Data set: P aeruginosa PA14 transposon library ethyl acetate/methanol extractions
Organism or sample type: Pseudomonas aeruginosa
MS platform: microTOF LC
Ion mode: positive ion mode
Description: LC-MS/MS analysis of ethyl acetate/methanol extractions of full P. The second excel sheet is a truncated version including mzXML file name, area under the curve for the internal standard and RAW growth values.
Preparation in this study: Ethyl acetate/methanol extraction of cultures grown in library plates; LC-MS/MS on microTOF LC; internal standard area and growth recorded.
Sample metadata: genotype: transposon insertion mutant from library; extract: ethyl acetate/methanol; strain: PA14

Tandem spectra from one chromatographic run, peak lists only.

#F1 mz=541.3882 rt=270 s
strong:
270.186; 272.202
weak:
271.189; 273.206; 288.203

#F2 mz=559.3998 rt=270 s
strong:
270.186; 272.201; 288.197
weak:
271.191; 273.205; 274.185; 284.200; 285.212; 289.200; 466.530; 501.512; 550.427

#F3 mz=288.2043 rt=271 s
strong:
159.070; 162.057; 175.064; 186.091
weak:
130.067; 144.049; 147.068; 158.060; 160.071; 172.077; 173.083; 176.070; 187.095; 188.073; 200.106; 214.124; 270.189; 286.184

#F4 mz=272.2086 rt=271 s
strong:
159.069; 172.077; 270.188
weak:
158.060; 160.074; 168.082; 173.082; 175.067; 184.077; 185.084; 186.088; 214.122

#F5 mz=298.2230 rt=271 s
strong:
159.070; 172.077; 298.219
weak:
158.065; 160.074; 162.055; 173.083; 176.069; 183.066; 184.078; 185.085; 186.087; 198.091; 199.094; 200.105; 210.089; 212.107; 296.201

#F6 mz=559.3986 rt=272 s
strong:
270.187; 272.202; 288.197
weak:
162.055; 186.092; 199.112; 265.115; 271.187; 273.205; 274.189; 286.186; 287.196; 289.202; 290.217; 298.225; 301.753; 328.127; 498.946

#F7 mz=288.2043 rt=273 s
strong:
159.070; 162.057; 175.065; 186.091
weak:
144.045; 146.061; 147.070; 158.061; 160.073; 172.078; 173.083; 176.071; 187.096; 188.072; 200.105; 214.124; 270.187; 286.184

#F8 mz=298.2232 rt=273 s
strong:
159.069; 172.077; 298.219
weak:
130.069; 145.052; 146.065; 158.063; 160.076; 173.082; 184.076; 185.087; 186.090; 196.075; 198.089; 199.101; 200.108; 210.097; 296.202

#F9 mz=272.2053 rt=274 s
strong:
159.069; 160.076; 172.077; 184.077; 186.059; 270.185
weak:
144.083; 146.063; 168.089; 173.081; 174.083; 175.066; 185.084; 187.089; 188.073; 198.093; 200.073; 204.181

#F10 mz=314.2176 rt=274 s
strong:
158.062; 159.070; 162.059; 172.077; 174.055; 175.065; 184.077; 185.084; 188.075; 212.105; 296.200; 312.194
weak:
146.063; 176.068; 186.089; 196.072; 198.091; 216.098

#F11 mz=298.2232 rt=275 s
strong:
159.068; 172.076; 173.082
weak:
144.045; 146.060; 158.060; 160.076; 174.091; 176.070; 183.070; 184.077; 185.083; 186.090; 196.078; 198.093; 199.103; 212.116; 296.199

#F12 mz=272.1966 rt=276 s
strong:
186.059; 270.187; 272.194
weak:
146.065; 147.068; 159.071; 160.077; 172.077; 173.085; 174.051; 175.063; 184.075; 185.085; 188.070; 198.096; 200.100; 202.082; 244.182

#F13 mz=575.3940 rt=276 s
strong:
288.196
weak:
135.048; 286.184; 287.189; 289.200; 314.218

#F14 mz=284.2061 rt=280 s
strong:
175.064; 186.057; 284.203
weak:
146.062; 147.066; 159.068; 162.052; 174.056; 184.078; 185.085; 187.061; 188.072; 198.090; 199.103; 200.073; 201.078; 202.090; 214.091

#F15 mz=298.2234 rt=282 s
strong:
159.069; 298.219
weak:
145.051; 158.062; 160.074; 172.076; 173.082; 183.071; 184.075; 185.085; 186.091; 196.075; 198.091; 210.091; 211.096; 212.106; 224.104; 296.203

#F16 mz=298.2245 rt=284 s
strong:
159.070; 298.220
weak:
130.062; 145.052; 158.062; 160.073; 172.077; 173.082; 184.075; 185.083; 186.091; 198.091; 199.099; 210.093; 211.097; 212.108; 224.108; 296.203

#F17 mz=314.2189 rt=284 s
strong:
159.069; 162.056; 172.076; 175.064; 184.076; 212.107
weak:
158.060; 160.076; 174.055; 176.071; 183.069; 185.079; 188.077; 196.075; 198.094; 216.104; 296.201; 312.207

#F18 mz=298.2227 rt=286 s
strong:
159.069; 172.077; 184.076; 296.201
weak:
130.067; 147.067; 160.075; 173.080; 175.064; 176.068; 177.045; 183.069; 185.081; 186.090; 196.083; 210.092; 211.098; 212.108

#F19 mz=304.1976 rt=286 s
strong:
175.061; 302.209
weak:
144.037; 146.056; 147.067; 159.070; 162.055; 172.081; 176.067; 177.075; 184.089; 185.085; 188.071; 200.110; 202.086; 204.098; 301.203; 304.198

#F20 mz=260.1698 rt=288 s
strong:
146.060; 147.071; 175.065; 176.068; 188.072; 258.149
weak:
76.045; 148.064; 161.067; 177.075; 189.069; 199.094; 257.306

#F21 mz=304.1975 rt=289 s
strong:
159.067; 175.064; 302.213; 304.196
weak:
146.062; 162.061; 172.080; 174.047; 176.068; 186.091; 188.069; 189.083; 200.072; 202.082; 214.080; 215.116; 245.123; 301.238

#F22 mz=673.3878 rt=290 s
strong:
315.104; 381.262; 382.270; 503.235; 527.320
weak:
129.057; 170.996; 171.071; 187.059; 211.133; 264.047; 333.117; 334.131; 357.176; 391.191; 465.209; 504.244; 528.330

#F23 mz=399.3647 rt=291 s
strong:
296.297
weak:
121.103; 153.087; 169.192; 171.179; 201.114; 202.100; 256.040; 263.116; 297.306; 311.936

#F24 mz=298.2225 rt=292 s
strong:
159.069; 298.219
weak:
144.037; 158.056; 160.074; 168.080; 172.076; 173.084; 183.069; 184.077; 185.082; 186.088; 196.076; 198.092; 210.094; 211.100; 212.098; 296.205

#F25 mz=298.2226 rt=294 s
strong:
159.069; 172.077; 184.077; 185.084; 186.091; 296.202
weak:
158.067; 160.078; 168.080; 173.084; 183.068; 196.079; 198.092; 200.106; 210.092; 211.100; 212.110; 256.169

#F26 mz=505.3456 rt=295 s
strong:
153.131; 171.138
weak:
69.065; 93.077; 95.088; 97.106; 111.092; 112.116; 135.120; 143.106; 154.128; 169.034; 185.016; 189.149; 237.087; 279.930; 289.198; 292.154

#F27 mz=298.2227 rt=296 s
strong:
159.070; 298.219
weak:
146.064; 156.083; 158.066; 160.075; 168.081; 172.077; 173.082; 174.093; 184.077; 185.084; 186.091; 187.094; 198.090; 199.099; 210.089; 211.106

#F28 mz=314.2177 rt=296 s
strong:
175.063; 314.214
weak:
146.062; 147.069; 158.063; 159.071; 162.055; 172.078; 174.056; 176.071; 183.068; 184.076; 188.072; 189.079; 198.092; 200.071; 202.090; 312.230

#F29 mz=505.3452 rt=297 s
strong:
153.128; 171.139
weak:
73.068; 81.072; 95.087; 107.093; 109.105; 129.130; 135.121; 137.026; 154.130; 155.134; 189.140; 316.229; 324.247; 423.107; 434.193; 451.211

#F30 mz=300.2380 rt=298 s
strong:
159.068; 298.218; 300.234
weak:
158.058; 160.074; 168.083; 172.076; 173.082; 184.077; 185.083; 186.089; 188.074; 198.095
